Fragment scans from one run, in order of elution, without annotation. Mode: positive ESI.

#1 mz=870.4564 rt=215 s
top [>60%]: 628.3288 / 870.4595 | high [25-60%]: 398.1683 / 629.3333 | mid [5-25%]: 213.0839 / 287.1312 / 359.2182 / 380.1570 / 399.1630 / 455.2118 / 469.2386 / 497.2332 / 498.2270 / 511.2502 / 622.2870 / 623.2811 / 640.2947 / 641.2893 / 711.3643 / 721.3459 / 722.3507 / 739.3562 / 740.3715 / 852.4449 | low [<5%]: 186.0908 / 373.1853 / 416.2460 / 480.1982 / 512.2493 / 555.8555 / 610.3163 / 611.3191 / 612.3129 / 642.2949 / 741.3798 / 853.4210

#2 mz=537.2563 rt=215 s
top [>60%]: 120.0835 / 136.0756 | high [25-60%]: 132.1032 / 188.0693 / 195.0758 / 201.1243 / 215.1373 / 226.1208 / 231.0962 / 235.1156 / 243.1350 / 345.1711 | mid [5-25%]: 84.0485 / 110.0727 / 129.0702 / 129.1057 / 130.0671 / 147.0636 / 160.0919 / 167.0809 / 182.0821 / 183.1537 / 187.0777 / 187.1078 / 197.1281 / 213.1258 / 244.1359 / 259.0901 / 265.1128 / 270.1219 / 278.1348 / 279.1676 / 340.1674 / 372.1884 / 386.1669 / 492.2197

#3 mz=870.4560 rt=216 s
top [>60%]: 628.3270 | high [25-60%]: 398.1664 / 640.2805 / 870.4534 | mid [5-25%]: 132.1022 / 187.1096 / 197.1277 / 199.1850 / 215.1377 / 270.1049 / 285.1536 / 370.1729 / 400.1814 / 469.2405 / 473.2332 / 497.2295 / 498.2267 / 511.2517 / 612.3124 / 623.2784 / 626.2758 / 629.3313 / 640.3530 / 641.2936 / 721.3538 / 723.3519 / 739.3635 / 740.3700 / 852.4385 | low [<5%]: 161.0972 / 287.1274 / 332.1833 / 399.1621 / 613.3024 / 624.3080 / 853.4593

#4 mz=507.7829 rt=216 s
top [>60%]: 120.0836 / 173.1299 / 215.1392 / 230.0773 | high [25-60%]: 136.0770 / 159.0930 / 166.0872 / 185.1681 / 201.1248 / 202.0807 / 213.1566 / 228.1338 / 229.1198 / 229.1515 / 277.1176 / 279.1716 / 343.1576 | mid [5-25%]: 86.0996 / 102.0592 / 129.1064 / 171.1142 / 218.0965 / 231.1093 / 263.1364 / 270.1773 / 280.1223 / 286.1431 / 298.1447 / 342.1945 / 344.1465 / 356.2238 / 362.1585 / 386.1778 / 414.2289 / 499.2930 / 500.2664

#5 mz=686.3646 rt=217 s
top [>60%]: 229.1519 / 327.1247 / 588.2994 | high [25-60%]: 211.1450 / 217.1278 / 244.0912 / 295.1120 / 345.1376 / 423.2177 / 440.2156 / 458.2194 / 491.2468 / 589.2983 | mid [5-25%]: 86.1021 / 120.0839 / 129.1049 / 136.0777 / 185.1652 / 199.1075 / 216.1008 / 227.1019 / 230.1589 / 233.1655 / 245.1295 / 286.1755 / 301.1523 / 326.1717 / 329.1404 / 399.2538 / 423.1912 / 424.1498 / 424.2127 / 441.2234 / 523.2863 / 537.3085 / 590.3099

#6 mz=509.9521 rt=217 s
top [>60%]: 120.0836 / 129.1036 / 509.9517 | high [25-60%]: 86.1019 / 102.0588 / 186.1239 / 201.1240 / 226.1180 / 229.1570 / 277.1157 / 279.1682 / 386.1770 | mid [5-25%]: 84.0832 / 121.0871 / 136.0775 / 159.0898 / 166.0862 / 185.1666 / 203.0703 / 209.0929 / 213.1616 / 215.1379 / 229.1186 / 230.0767 / 231.0612 / 231.1023 / 235.1065 / 243.1423 / 263.1372 / 278.1194 / 303.2048 / 317.2153 / 416.2820 / 476.9289 / 487.2205 / 504.6096

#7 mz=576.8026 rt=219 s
top [>60%]: 484.3223 | high [25-60%]: 231.0613 / 404.7520 | mid [5-25%]: 120.0834 / 129.1053 / 159.0976 / 185.0579 / 200.1425 / 201.1257 / 203.0695 / 212.1059 / 215.1359 / 216.1074 / 217.1150 / 229.1147 / 229.1521 / 231.1146 / 231.1726 / 263.1354 / 325.1797 / 327.0938 / 344.1439 / 345.1043 / 367.2491 / 396.2392 / 405.2545 / 444.7498 / 445.2557 / 461.7756 / 485.3259 / 559.2841 / 559.7780 / 568.2855 / 568.7964 / 573.2653 / 576.8047

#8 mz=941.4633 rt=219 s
top [>60%]: 741.3459 | high [25-60%]: 503.2443 / 742.3522 / 941.4604 | mid [5-25%]: 211.1472 / 293.1153 / 298.1765 / 374.2069 / 375.2036 / 411.2566 / 412.2545 / 531.2059 / 560.2717 / 574.3205 / 703.3634 / 743.3544 | low [<5%]: 201.1239 / 202.1309 / 229.1573 / 249.1585 / 263.1378 / 383.2588 / 471.2504 / 475.2490 / 501.7572 / 504.2574 / 513.2014 / 532.2134 / 532.2682 / 557.3092 / 584.3400 / 685.3608 / 686.3597 / 704.3736 / 705.3738 / 762.3887

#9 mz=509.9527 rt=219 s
top [>60%]: 201.1246 | high [25-60%]: 120.0833 / 166.0905 / 213.1571 / 229.1190 / 229.1537 / 281.1132 / 509.9599 | mid [5-25%]: 129.1012 / 159.0908 / 167.0884 / 173.1007 / 173.1290 / 185.1681 / 187.1092 / 199.1867 / 230.0788 / 230.1188 / 230.1504 / 231.0606 / 231.1106 / 233.1004 / 233.1559 / 252.1005 / 273.1201 / 277.1189 / 279.1682 / 282.1115 / 317.2157 / 332.1202 / 344.1482 / 386.1761 / 474.2823 / 481.2880 / 486.2711 / 504.6030

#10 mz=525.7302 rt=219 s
top [>60%]: 273.1345 | high [25-60%]: 129.1041 / 130.0674 / 260.1973 / 508.7003 / 525.7306 | mid [5-25%]: 86.0999 / 132.1046 / 136.0751 / 159.0922 / 170.0592 / 187.1081 / 190.0731 / 199.0866 / 199.1799 / 201.1229 / 215.1398 / 239.0820 / 240.1353 / 247.0697 / 253.0472 / 256.1079 / 274.1323 / 279.1746 / 284.1026 / 301.1281 / 362.1010 / 371.2255 / 389.2352 / 460.1929 / 468.7070 / 469.2062 / 497.1295 / 509.2027 / 517.2160 / 520.2825

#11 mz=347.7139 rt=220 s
top [>60%]: 223.1540 | high [25-60%]: 110.0736 / 178.1349 / 251.1512 / 302.1616 / 344.1699 | mid [5-25%]: 86.1017 / 93.0463 / 120.0828 / 132.1035 / 138.0697 / 157.1360 / 173.1258 / 175.1205 / 176.1137 / 183.1508 / 188.1082 / 197.1229 / 201.1208 / 205.1462 / 206.1274 / 207.1166 / 207.1505 / 224.1579 / 233.1456 / 238.1431 / 252.1548 / 268.1778 / 303.1625 / 308.1782 / 310.2205 / 315.1150 / 316.1533 / 318.1861 / 342.1426 / 345.1773

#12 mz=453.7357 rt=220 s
top [>60%]: 120.0836 / 173.1290 / 229.1535 / 230.0771 / 417.2438 / 451.2331 | high [25-60%]: 136.0777 / 157.0622 / 159.0880 / 184.0717 / 185.0544 / 201.1239 / 202.0799 / 213.0479 / 226.1534 / 237.1345 / 263.1396 / 281.1117 / 288.2040 / 298.1351 / 304.1581 / 343.1542 | mid [5-25%]: 102.0558 / 121.0906 / 132.1062 / 143.0481 / 166.0882 / 197.1310 / 226.1180 / 238.1213 / 251.1447 / 269.1252 / 277.1206 / 302.1660 / 314.1708 / 402.2212

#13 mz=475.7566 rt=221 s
top [>60%]: 159.0938 / 215.1377 | high [25-60%]: 86.1002 / 120.0840 / 199.1804 / 216.1433 / 229.1543 / 243.1353 / 261.1559 / 397.2070 | mid [5-25%]: 118.0886 / 130.0655 / 136.0795 / 166.0874 / 169.1371 / 173.1299 / 185.1683 / 187.1079 / 197.1283 / 214.1605 / 227.1723 / 229.1161 / 231.1727 / 233.1711 / 244.0896 / 245.1881 / 247.1416 / 284.1222 / 352.1576 / 356.7131 / 361.6609 / 379.2155 / 413.2266 / 465.1998 / 473.3060 / 475.7522

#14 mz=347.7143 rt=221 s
top [>60%]: 223.1552 / 251.1499 | high [25-60%]: 110.0744 / 178.1351 / 344.1703 | mid [5-25%]: 86.1002 / 111.0759 / 120.0834 / 132.1056 / 136.0771 / 138.0674 / 157.1361 / 206.1270 / 207.1160 / 224.1582 / 233.1435 / 242.1520 / 250.1673 / 252.1507 / 268.1772 / 299.1492 / 302.1587 / 345.1771 | low [<5%]: 84.0487 / 93.0490 / 131.1201 / 166.0614 / 205.1434 / 209.1030 / 234.1227 / 235.1547 / 303.1627 / 316.1782 / 333.2021 / 343.1881

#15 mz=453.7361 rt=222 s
top [>60%]: 173.1296 / 230.0779 | high [25-60%]: 184.0704 / 185.0568 / 201.1244 / 202.0822 / 229.1566 / 231.0764 / 298.1390 / 417.2402 / 451.2285 | mid [5-25%]: 86.0984 / 87.0599 / 120.0798 / 129.1059 / 132.1037 / 143.0457 / 174.1296 / 226.1695 / 227.0996 / 232.0786 / 249.1243 / 251.1120 / 254.1563 / 277.1167 / 277.1606 / 280.1304 / 281.1177 / 286.1576 / 288.2005 / 343.1561 / 386.1739 / 418.2552 / 434.2198 / 439.2632 / 452.2348

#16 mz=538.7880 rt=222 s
top [>60%]: 120.0824 / 233.1640 | high [25-60%]: 261.1601 / 361.1834 / 474.2658 | mid [5-25%]: 86.0996 / 102.0566 / 104.0564 / 110.0722 / 129.1049 / 136.0771 / 166.0876 / 215.1439 / 217.0953 / 223.1572 / 227.1735 / 243.1328 / 245.1843 / 246.1855 / 259.0900 / 277.1193 / 292.1321 / 297.1225 / 308.1947 / 331.1705 / 343.1556 / 357.1756 / 358.2664 / 362.1944 / 372.1772 / 388.1528 / 459.2328 / 475.2664 / 504.2528 / 536.3240 / 538.7869

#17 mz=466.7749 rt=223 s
top [>60%]: 201.1235 | high [25-60%]: 428.2879 | mid [5-25%]: 86.1012 / 120.0816 / 136.0782 / 147.1148 / 156.1045 / 157.1323 / 169.0975 / 183.1120 / 202.1269 / 203.0836 / 217.1332 / 229.1163 / 249.1566 / 254.1865 / 260.1965 / 277.1606 / 282.1790 / 302.1473 / 331.2319 / 332.1630 / 429.2872 / 445.2453 | low [<5%]: 83.0618 / 87.1072 / 110.0745 / 138.0938 / 141.1042 / 199.1813 / 200.1356 / 215.1378 / 243.1338 / 261.1237 / 337.6924 / 410.2691

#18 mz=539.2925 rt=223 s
top [>60%]: 120.0838 | high [25-60%]: 86.1011 / 129.1041 / 201.1268 / 215.1350 / 227.1750 / 228.1347 / 233.1621 / 293.1197 / 297.1591 | mid [5-25%]: 132.1006 / 136.0790 / 169.1014 / 171.0828 / 173.1287 / 187.1169 / 189.0848 / 191.1173 / 200.1396 / 212.1444 / 217.1360 / 229.1194 / 229.1558 / 235.1141 / 243.1366 / 245.1831 / 261.1535 / 265.1174 / 272.1606 / 277.1181 / 279.1394 / 331.1689 / 358.2688 / 414.1390 / 423.2562 / 474.2614

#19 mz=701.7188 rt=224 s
top [>60%]: 701.7165 | high [25-60%]: 699.3106 | mid [5-25%]: 120.0835 / 136.0767 / 200.1381 / 215.1418 / 229.1184 / 229.1520 / 243.1301 / 263.1412 / 268.1768 / 271.1344 / 342.2115 / 400.1841 / 401.2028 / 470.2693 / 471.2612 / 473.2597 / 490.2607 / 498.2395 / 513.2684 / 514.2651 / 520.2623 / 525.2548 / 535.4849 / 570.2925 / 586.3342 / 590.3237 / 667.3223 / 694.7241 / 695.7050 / 696.0919 / 698.0898 / 698.3121 / 698.8524 / 699.3685

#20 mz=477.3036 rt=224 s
top [>60%]: 199.1822 / 215.1384 / 227.1750 | high [25-60%]: 120.0836 / 284.1218 / 307.6788 / 397.2075 | mid [5-25%]: 86.1017 / 87.1027 / 110.0744 / 147.1138 / 155.0828 / 166.0867 / 187.1443 / 200.1827 / 201.1246 / 201.1869 / 216.1398 / 228.1770 / 229.1552 / 249.1346 / 256.1277 / 265.1600 / 285.1277 / 295.1637 / 308.1795 / 331.2297 / 338.1537 / 340.2547 / 355.1518 / 362.2007 / 369.2166 / 416.1822 / 440.2420 / 468.2404 / 469.2446

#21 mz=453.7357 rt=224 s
top [>60%]: 230.0759 / 417.2430 / 451.2287 | high [25-60%]: 120.0833 / 173.1304 / 184.0720 / 185.0549 / 202.0823 / 271.1744 / 281.1113 / 288.2013 | mid [5-25%]: 86.1001 / 88.0428 / 141.0687 / 143.0474 / 157.0603 / 167.0440 / 175.1185 / 201.1229 / 213.0504 / 229.1540 / 233.1666 / 249.1228 / 251.1147 / 254.1580 / 261.1606 / 277.1177 / 280.1271 / 298.1379 / 304.1629 / 343.1607 / 416.1968 / 418.2454 / 433.2183 / 434.2023 / 452.2303

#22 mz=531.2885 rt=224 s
top [>60%]: 215.1382 | mid [5-25%]: 120.0830 / 216.1411 / 245.1314 / 362.2056 / 531.2862 | low [<5%]: 201.1262 / 217.1346 / 295.1747 / 300.1596 / 331.1768 / 336.6922 / 350.6900 / 363.2037 / 424.2215 / 472.7520

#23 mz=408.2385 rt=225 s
top [>60%]: 326.1710 | high [25-60%]: 120.0827 / 129.1043 / 254.1579 / 401.2285 | mid [5-25%]: 86.0995 / 104.0531 / 115.0861 / 118.0882 / 121.0842 / 136.0745 / 183.1547 / 195.1123 / 197.1641 / 201.1280 / 211.1436 / 229.1546 / 244.1521 / 249.1273 / 254.1862 / 292.1873 / 293.1594 / 295.1681 / 302.1702 / 327.1714 / 343.1952 / 346.1643 / 351.6982 / 367.2511 / 368.2570 / 373.2318 / 381.2170 / 384.1983 / 408.2390

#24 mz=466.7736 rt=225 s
top [>60%]: 201.1245 / 229.1175 | high [25-60%]: 136.0757 / 260.1940 / 428.2857 | mid [5-25%]: 86.1024 / 110.0754 / 120.0867 / 121.0887 / 129.1021 / 130.0857 / 132.1033 / 143.1202 / 158.1174 / 166.0876 / 169.0996 / 173.1295 / 184.0748 / 205.0969 / 207.1147 / 208.1162 / 221.0925 / 231.1716 / 235.1055 / 237.0387 / 249.1608 / 264.1064 / 265.1536 / 283.1839 / 296.2134 / 343.1591 / 343.1902 / 352.1324 / 375.2646 / 408.1804 / 464.7393

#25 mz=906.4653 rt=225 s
top [>60%]: 906.4667 | mid [5-25%]: 677.3925 | low [<5%]: 86.1001 / 102.0823 / 143.1154 / 157.1393 / 228.1365 / 343.1543 / 406.1833 / 411.1729 / 416.1950 / 429.2280 / 527.3521 / 563.6014 / 591.3117 / 620.2549 / 648.9518 / 678.4158 / 703.3806 / 706.1822 / 759.3485 / 793.3915 / 794.3945 / 798.4418 / 816.4398 / 843.6282 / 849.1365 / 857.9128 / 861.1543 / 861.4011 / 886.1093 / 889.4427 / 902.4964 / 902.5620 / 903.5097 / 904.5057

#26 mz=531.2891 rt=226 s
top [>60%]: 215.1385 | mid [5-25%]: 86.0994 / 120.0847 / 201.1234 / 216.1427 / 217.0799 / 229.1157 / 300.1630 / 313.1569 / 362.2043 | low [<5%]: 101.0751 / 129.1014 / 157.1336 / 166.0862 / 169.1336 / 187.1468 / 200.1364 / 205.0961 / 216.0958 / 225.1251 / 229.1526 / 284.1968 / 306.1451 / 424.2256 / 531.2814

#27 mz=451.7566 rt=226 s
top [>60%]: 173.1290 | high [25-60%]: 230.0771 | mid [5-25%]: 86.1012 / 120.0825 / 174.1304 / 175.1219 / 184.0714 / 185.0563 / 201.1243 / 202.0833 / 229.1521 / 237.1348 / 249.1239 / 254.1597 / 271.1750 / 281.1121 / 284.1230 / 288.2028 / 302.1690 / 304.1609 / 342.6960 / 343.1591 / 351.6951 / 352.1996 / 386.1693 / 401.2312 / 417.2455 / 449.2384 | low [<5%]: 238.1174 / 277.1170 / 279.1617 / 293.1662 / 373.2338 / 399.2321 / 402.2288 / 433.2185

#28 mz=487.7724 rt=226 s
top [>60%]: 215.1388 | high [25-60%]: 120.0834 / 243.1336 | mid [5-25%]: 118.0915 / 129.1044 / 130.0690 / 136.0769 / 173.1273 / 197.1269 / 199.1789 / 200.1654 / 201.1219 / 205.0945 / 216.1411 / 227.1811 / 229.1509 / 244.1341 / 245.1317 / 245.1885 / 246.1333 / 252.1546 / 263.1339 / 270.1528 / 276.1259 / 372.1961 / 381.2099 / 485.2801 | low [<5%]: 187.1040 / 225.1234 / 241.0938 / 242.1431 / 244.1057 / 307.1816 / 366.1747 / 426.2969 / 484.3122

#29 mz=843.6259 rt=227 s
top [>60%]: 843.6284 | mid [5-25%]: 215.1379 / 367.2286 / 378.2003 / 414.1857 / 459.2515 / 460.2435 / 501.1701 / 572.2259 / 832.3845 / 840.4789 / 840.6052 | low [<5%]: 185.1641 / 286.1416 / 286.1835 / 415.2241 / 474.2385 / 502.1821 / 538.2682 / 551.7382 / 575.2351 / 579.7601 / 588.7756 / 644.2635 / 752.9319 / 774.3531 / 800.3841 / 806.0076 / 832.8773 / 839.3872 / 841.1117

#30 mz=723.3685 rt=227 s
top [>60%]: 689.3118 / 689.5107 / 720.3839 | high [25-60%]: 185.1640 / 213.1580 / 688.9111 / 689.1027 / 689.7076 / 721.3866 / 723.3625 | mid [5-25%]: 120.0877 / 130.0671 / 159.0928 / 186.1696 / 229.1566 / 247.1398 / 263.1340 / 264.1444 / 300.1927 / 429.1910 / 453.2432 / 461.2696 / 489.2619 / 603.3117 / 607.8195 / 649.3297 / 680.0883 / 683.8936 / 686.2938 / 690.1080 / 717.0319 / 717.3674 / 720.2685 / 721.5672 / 721.7515 / 721.8161

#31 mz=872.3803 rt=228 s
top [>60%]: 872.3809 | high [25-60%]: 870.6315 | mid [5-25%]: 860.8882 / 861.1400 / 861.4017 / 861.6266 / 861.8716 / 862.8365 / 867.8656 / 868.3851 / 868.8745 / 869.4437 / 869.6328 / 869.8821 / 869.9160 / 870.3732 / 870.4429 / 870.8704 | low [<5%]: 229.1543 / 263.1413 / 439.2292 / 575.2303 / 601.8100 / 648.3572 / 778.0781 / 862.1541 / 862.3889 / 863.3478 / 866.6239 / 868.1177 / 870.5182

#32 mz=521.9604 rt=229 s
top [>60%]: 129.1037 / 136.0784 / 246.1826 / 258.1475 | high [25-60%]: 86.1006 / 120.0834 / 199.1825 / 227.1727 / 229.1528 / 230.1456 / 235.1102 / 245.1900 / 249.1281 / 249.1635 / 251.1053 / 259.1487 / 263.0995 / 265.1191 / 279.0945 / 279.1729 / 326.1732 / 371.2294 / 516.2909 | mid [5-25%]: 145.0606 / 201.1225 / 219.0768 / 227.1015 / 240.1306 / 242.1494 / 242.1867 / 277.1559 / 342.2147 / 426.7078 / 451.2813 / 489.2678 / 521.9598

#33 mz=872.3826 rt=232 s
top [>60%]: 872.3810 | low [<5%]: 468.7673 / 488.2387 / 758.0609 / 834.8423 / 843.1614 / 843.3716 / 843.6262 / 843.8695 / 844.3783 / 852.8600 / 853.8547 / 854.3909 / 857.7828 / 860.8770 / 861.1307 / 861.6396 / 862.3292 / 867.8780 / 868.1282 / 868.4110 / 869.3453 / 869.4164 / 869.6296 / 869.8673 / 869.9227 / 870.1229 / 870.3866 / 870.6226 / 870.8738

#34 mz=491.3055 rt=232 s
top [>60%]: 263.1385 / 284.1249 | high [25-60%]: 86.1012 / 201.1265 / 203.1388 / 468.3649 / 486.2546 | mid [5-25%]: 102.0586 / 112.0901 / 120.0837 / 127.0884 / 129.1017 / 132.1066 / 155.0809 / 173.1341 / 183.1500 / 197.1274 / 215.1416 / 216.1124 / 228.1319 / 229.1223 / 235.1063 / 243.1329 / 256.1378 / 264.1413 / 279.1692 / 309.1888 / 333.1584 / 355.2814 / 383.2809 / 384.2755 / 390.2422 / 391.2411 / 397.2047 / 469.3677 / 479.3246

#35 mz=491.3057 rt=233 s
top [>60%]: 203.1379 / 284.1225 | high [25-60%]: 86.1000 / 263.1386 / 383.2764 / 468.3592 | mid [5-25%]: 102.0569 / 127.0890 / 129.1031 / 130.1120 / 136.0728 / 155.0826 / 157.0828 / 157.1362 / 183.1124 / 187.1077 / 201.1235 / 215.1375 / 219.1537 / 231.1768 / 235.1071 / 243.1305 / 256.1269 / 263.0966 / 279.1688 / 285.1272 / 286.1386 / 326.2252 / 355.2811 / 366.2469 / 390.2402 / 397.2077 / 446.7868 / 469.3606 / 479.3346 / 486.2541

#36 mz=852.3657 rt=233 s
top [>60%]: 852.3726 | high [25-60%]: 843.3767 / 843.8697 | mid [5-25%]: 92.0605 / 136.0734 / 215.1361 / 276.1267 / 279.1384 / 281.0614 / 427.1773 / 575.8090 / 612.3377 / 632.2364 / 725.3021 / 726.2752 / 775.9661 / 808.4102 / 825.6142 / 842.5079 / 843.1307 / 843.6301 / 844.1198 / 844.3810 / 844.6171 / 845.6141 / 848.1118 / 848.3965 / 848.6160 / 849.1087 / 849.3513 / 849.4048 / 849.8573 / 849.9344 / 850.3943

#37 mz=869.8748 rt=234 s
top [>60%]: 869.8682 | mid [5-25%]: 105.0596 / 215.1397 / 226.1258 / 279.1390 / 495.2326 / 816.3545 / 833.1759 / 843.1181 / 843.3613 / 843.6367 / 843.8667 / 844.1310 / 852.1481 / 861.6348 / 861.8887 / 862.2036 / 865.6091 / 866.3857 / 867.1372 / 867.2912 / 867.3886 / 867.6318 / 867.8704

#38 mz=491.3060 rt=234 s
top [>60%]: 203.1394 / 284.1228 / 468.3627 | high [25-60%]: 86.1000 / 102.0580 / 155.0821 / 383.2749 | mid [5-25%]: 115.0528 / 120.0823 / 183.1500 / 187.0691 / 204.1427 / 215.1382 / 225.1210 / 225.1698 / 244.0918 / 253.1664 / 256.1287 / 270.1890 / 285.1287 / 297.2087 / 300.1556 / 315.1265 / 325.7194 / 351.2044 / 355.2801 / 366.2476 / 369.2112 / 382.2893 / 384.2756 / 390.2430 / 397.2058 / 451.3376 / 469.3657 / 479.3274 / 486.2514

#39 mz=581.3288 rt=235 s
top [>60%]: 203.1381 / 496.3615 / 581.3267 | high [25-60%]: 86.1023 / 233.1516 / 390.2446 / 390.7409 / 486.2537 / 497.3599 | mid [5-25%]: 102.0557 / 120.0823 / 129.1046 / 136.0733 / 175.0819 / 182.0833 / 215.1397 / 226.1217 / 227.1294 / 227.1791 / 229.1535 / 256.1294 / 284.1214 / 285.1321 / 325.7196 / 350.1500 / 387.8624 / 446.7837 / 447.2791 / 487.2495 / 491.2975 / 497.9434 / 537.6330 / 556.8058 / 557.2999 / 564.2751 / 579.7551

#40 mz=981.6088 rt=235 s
top [>60%]: 981.6057 | mid [5-25%]: 371.1949 / 446.1864 / 457.2710 / 500.3131 / 539.2445 / 540.2584 / 811.4968 / 819.3149 / 843.1212 / 843.6279 / 852.1227 / 852.4402 / 861.6099 / 861.8690 / 863.5833 / 870.8687 / 872.6041 / 881.4083 / 919.5136 / 971.9352 / 979.5146 | low [<5%]: 215.1379 / 250.1161 / 426.6603 / 529.2577 / 539.3044 / 653.2332 / 702.8925 / 757.2896 / 843.3562 / 844.1212 / 856.3486 / 860.8748 / 864.8216 / 868.1613

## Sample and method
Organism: Homo sapiens
Acquired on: maXis
Study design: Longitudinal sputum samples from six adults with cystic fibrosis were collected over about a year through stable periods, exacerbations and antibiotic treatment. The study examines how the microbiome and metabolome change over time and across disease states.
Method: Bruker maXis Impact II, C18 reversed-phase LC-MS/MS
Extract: ethyl acetate and methanol
Clinical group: cystic fibrosis
Material: sputum
Project: Longitudinal CF Sputum Samples
